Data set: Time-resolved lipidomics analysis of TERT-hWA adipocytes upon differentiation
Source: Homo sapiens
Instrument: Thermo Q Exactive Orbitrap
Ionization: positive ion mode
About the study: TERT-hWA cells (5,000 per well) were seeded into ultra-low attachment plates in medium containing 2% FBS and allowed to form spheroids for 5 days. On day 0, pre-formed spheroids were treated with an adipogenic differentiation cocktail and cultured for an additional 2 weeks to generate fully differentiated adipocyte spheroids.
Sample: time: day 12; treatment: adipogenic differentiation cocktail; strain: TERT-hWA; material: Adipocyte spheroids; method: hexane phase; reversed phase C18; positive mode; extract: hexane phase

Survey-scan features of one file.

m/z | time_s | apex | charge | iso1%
344.3164 | 249 | 2.5e4 | - | -
307.3040 | 249 | 2.3e4 | - | -
582.2081 | 252 | 2.8e5 | 1 | 50
371.1017 | 252 | 7.4e4 | - | -
356.3527 | 252 | 5.3e4 | - | -
462.1472 | 252 | 2.8e4 | - | -
450.3800 | 252 | 2.5e4 | - | -
390.7991 | 252 | 2.2e4 | - | -
524.4526 | 252 | 2.2e4 | - | -
472.8273 | 252 | 1.9e4 | - | -
496.4215 | 255 | 3.7e5 | 1 | 29
370.3686 | 255 | 3.2e4 | - | -
408.3324 | 255 | 3.0e4 | - | -
623.4539 | 255 | 2.5e4 | - | -
350.2179 | 255 | 1.8e4 | - | -
341.2478 | 257 | 1.9e5 | - | -
358.3319 | 257 | 1.4e5 | 1 | 25
601.4406 | 257 | 2.9e4 | - | -
295.2633 | 257 | 2.9e4 | - | -
261.1101 | 257 | 2.8e4 | - | -
290.2331 | 257 | 1.8e4 | - | -
330.3006 | 260 | 8.8e4 | - | -
335.2560 | 260 | 4.0e4 | - | -
579.9289 | 260 | 2.6e4 | - | -
401.3056 | 263 | 1.1e5 | - | -
308.2947 | 265 | 6.4e4 | - | -
486.3589 | 265 | 4.1e4 | - | -
420.8120 | 265 | 2.4e4 | - | -
404.8395 | 265 | 2.1e4 | - | -
355.2271 | 268 | 2.2e5 | 1 | 21
282.2796 | 268 | 7.0e4 | - | -
391.3420 | 268 | 6.5e4 | - | -
400.2850 | 268 | 6.4e4 | - | -
535.4012 | 268 | 5.5e4 | 2 | 63
505.3504 | 268 | 3.4e4 | - | -
368.8719 | 268 | 2.4e4 | - | -
378.3345 | 268 | 2.2e4 | - | -
257.2671 | 268 | 2.2e4 | - | -
504.3247 | 271 | 3.1e5 | 1 | 33
459.2667 | 271 | 2.0e5 | 1 | 32
476.2934 | 271 | 1.7e5 | - | -
557.4145 | 271 | 6.3e4 | - | -
513.3882 | 271 | 6.0e4 | - | -
500.3957 | 271 | 3.3e4 | - | -
284.2224 | 271 | 2.5e4 | - | -
296.8630 | 271 | 2.2e4 | - | -
425.3057 | 273 | 2.0e5 | - | -
315.0453 | 273 | 1.4e5 | - | -
470.3641 | 273 | 1.1e5 | - | -
317.0424 | 273 | 7.5e4 | - | -
491.3745 | 273 | 5.8e4 | - | -
356.3164 | 273 | 2.6e4 | - | -
294.2279 | 273 | 2.4e4 | - | -
323.1898 | 273 | 2.4e4 | - | -
576.8451 | 273 | 2.1e4 | - | -
528.7710 | 273 | 2.1e4 | - | -
392.3739 | 276 | 1.7e5 | 1 | 26
347.3160 | 276 | 1.0e5 | - | -
385.2356 | 276 | 5.4e4 | - | -
292.8637 | 276 | 4.1e4 | - | -
498.2778 | 276 | 4.0e4 | - | -
515.8925 | 276 | 2.1e4 | - | -
317.8858 | 276 | 2.0e4 | - | -
494.1736 | 279 | 1.4e5 | - | -
393.2897 | 279 | 1.4e5 | - | -
384.3477 | 279 | 1.1e5 | - | -
513.8900 | 279 | 3.3e4 | - | -
629.3705 | 279 | 2.3e4 | - | -
390.7992 | 279 | 2.1e4 | - | -
458.7869 | 279 | 2.0e4 | - | -
408.3111 | 281 | 1.2e5 | - | -
431.3846 | 281 | 4.9e4 | - | -
325.2716 | 281 | 4.6e4 | - | -
334.2226 | 281 | 3.5e4 | - | -
374.2220 | 284 | 3.1e5 | 1 | 19
348.3476 | 284 | 2.0e5 | 1 | 21
303.2897 | 284 | 1.9e5 | 1 | 14
390.1960 | 284 | 1.8e5 | - | -
766.5248 | 284 | 2.8e4 | - | -
557.4458 | 284 | 2.6e4 | - | -
261.2216 | 284 | 2.5e4 | - | -
352.2402 | 287 | 2.8e5 | - | -
353.2482 | 287 | 2.7e5 | 1 | 28
558.4168 | 287 | 9.1e4 | - | -
415.2493 | 287 | 6.3e4 | - | -
372.3476 | 287 | 3.1e4 | - | -
340.7936 | 287 | 3.1e4 | - | -
810.5504 | 287 | 2.0e4 | - | -
472.3793 | 289 | 1.8e5 | 1 | 40
450.3797 | 289 | 3.5e4 | - | -
788.6100 | 289 | 3.4e4 | - | -
336.2385 | 289 | 2.2e4 | - | -
832.6362 | 292 | 2.7e4 | - | -
290.8668 | 295 | 1.1e5 | - | -
488.3950 | 295 | 2.7e4 | - | -
338.3421 | 297 | 4.7e4 | - | -
360.8508 | 297 | 3.6e4 | - | -
744.5838 | 297 | 3.6e4 | - | -
326.3056 | 297 | 3.5e4 | - | -
412.4156 | 297 | 2.6e4 | - | -
328.2484 | 297 | 2.4e4 | - | -
340.9314 | 297 | 2.4e4 | - | -
363.2529 | 300 | 9.5e4 | - | -
519.3719 | 300 | 8.2e4 | - | -
437.2690 | 300 | 8.0e4 | - | -
356.9098 | 300 | 7.1e4 | - | -
431.3847 | 300 | 6.5e4 | - | -
469.3623 | 300 | 4.6e4 | - | -
409.3143 | 300 | 3.9e4 | - | -
323.1898 | 300 | 2.9e4 | - | -
266.1389 | 300 | 2.8e4 | - | -
406.3296 | 303 | 1.3e5 | 1 | 24
429.4058 | 303 | 1.3e5 | 1 | 31
927.5025 | 303 | 5.8e4 | 1 | 67
385.3510 | 303 | 3.5e4 | - | -
955.4975 | 303 | 3.3e4 | - | -
911.5284 | 303 | 2.8e4 | - | -
552.7890 | 303 | 2.5e4 | - | -
316.9391 | 303 | 2.3e4 | - | -
356.2796 | 305 | 1.0e5 | 1 | 25
377.2693 | 305 | 5.6e4 | - | -
681.4952 | 305 | 4.7e4 | - | -
362.3266 | 305 | 4.1e4 | - | -
703.5086 | 305 | 2.9e4 | - | -
700.5577 | 305 | 2.9e4 | - | -
460.7836 | 305 | 2.6e4 | - | -
253.2165 | 305 | 2.2e4 | - | -
411.2900 | 308 | 2.3e5 | - | -
637.4690 | 308 | 6.0e4 | - | -
355.2273 | 308 | 5.6e4 | - | -
659.4819 | 308 | 4.2e4 | 2 | 74
374.3270 | 308 | 4.1e4 | - | -
656.5312 | 308 | 3.5e4 | - | -
906.5737 | 308 | 2.8e4 | - | -
391.3420 | 308 | 2.7e4 | - | -
317.3053 | 311 | 2.2e5 | 1 | 23
362.3632 | 311 | 1.6e5 | 1 | 24
421.2742 | 311 | 1.0e5 | - | -
444.3234 | 311 | 4.9e4 | - | -
339.2878 | 311 | 4.7e4 | - | -
365.2668 | 311 | 3.3e4 | - | -
527.3740 | 313 | 2.9e5 | - | -
572.4321 | 313 | 2.8e5 | - | -
656.2266 | 313 | 2.1e5 | 1 | 62
612.5046 | 313 | 4.7e4 | - | -
379.2820 | 313 | 3.7e4 | - | -
681.9969 | 313 | 3.6e4 | - | -
593.9447 | 316 | 4.8e4 | - | -
357.3003 | 316 | 3.8e4 | - | -
262.2532 | 316 | 3.7e4 | - | -
406.7848 | 316 | 3.1e4 | - | -
630.8036 | 316 | 2.9e4 | - | -
403.3616 | 316 | 2.9e4 | - | -
571.4294 | 319 | 5.8e4 | 2 | 78
568.4787 | 319 | 5.3e4 | - | -
399.2897 | 322 | 3.7e5 | - | -
611.3711 | 322 | 3.5e5 | 1 | 49
444.3475 | 322 | 3.1e5 | - | -
329.3527 | 322 | 5.8e4 | - | -
615.4561 | 322 | 5.6e4 | 2 | 87
281.1736 | 322 | 3.0e4 | - | -
275.2373 | 322 | 2.9e4 | - | -
464.3948 | 322 | 2.8e4 | - | -
310.3106 | 324 | 1.5e5 | - | -
413.3043 | 324 | 1.1e5 | - | -
328.3211 | 324 | 9.7e4 | - | -
593.4426 | 324 | 8.2e4 | - | -
659.4502 | 324 | 5.5e4 | - | -
406.3525 | 324 | 4.6e4 | - | -
654.4943 | 324 | 4.3e4 | - | -
444.2877 | 324 | 4.3e4 | - | -
637.9707 | 324 | 4.2e4 | - | -
682.5249 | 324 | 4.1e4 | - | -
286.2015 | 324 | 2.6e4 | - | -
549.4168 | 327 | 5.4e4 | - | -
524.4524 | 327 | 4.8e4 | - | -
398.3996 | 327 | 3.6e4 | - | -
278.2693 | 327 | 2.4e4 | - | -
502.4108 | 330 | 7.7e4 | - | -
392.7959 | 330 | 3.5e4 | - | -
267.1580 | 330 | 2.7e4 | - | -
436.3114 | 333 | 1.7e5 | - | -
391.2635 | 333 | 1.4e5 | - | -
507.3670 | 333 | 1.0e5 | - | -
478.3533 | 333 | 8.8e4 | - | -
473.3218 | 333 | 8.3e4 | - | -
436.3671 | 333 | 7.7e4 | - | -
480.4262 | 333 | 7.0e4 | - | -
798.5921 | 333 | 6.8e4 | - | -
261.1489 | 333 | 6.8e4 | - | -
436.3828 | 333 | 6.2e4 | - | -
391.3187 | 333 | 6.2e4 | - | -
552.3537 | 333 | 5.5e4 | - | -
530.4426 | 333 | 5.4e4 | - | -
527.4037 | 333 | 5.1e4 | 2 | 67
375.3470 | 333 | 5.0e4 | - | -
481.2558 | 333 | 4.7e4 | - | -
503.4146 | 333 | 4.4e4 | - | -
393.3771 | 333 | 4.3e4 | - | -
291.8718 | 333 | 3.9e4 | - | -
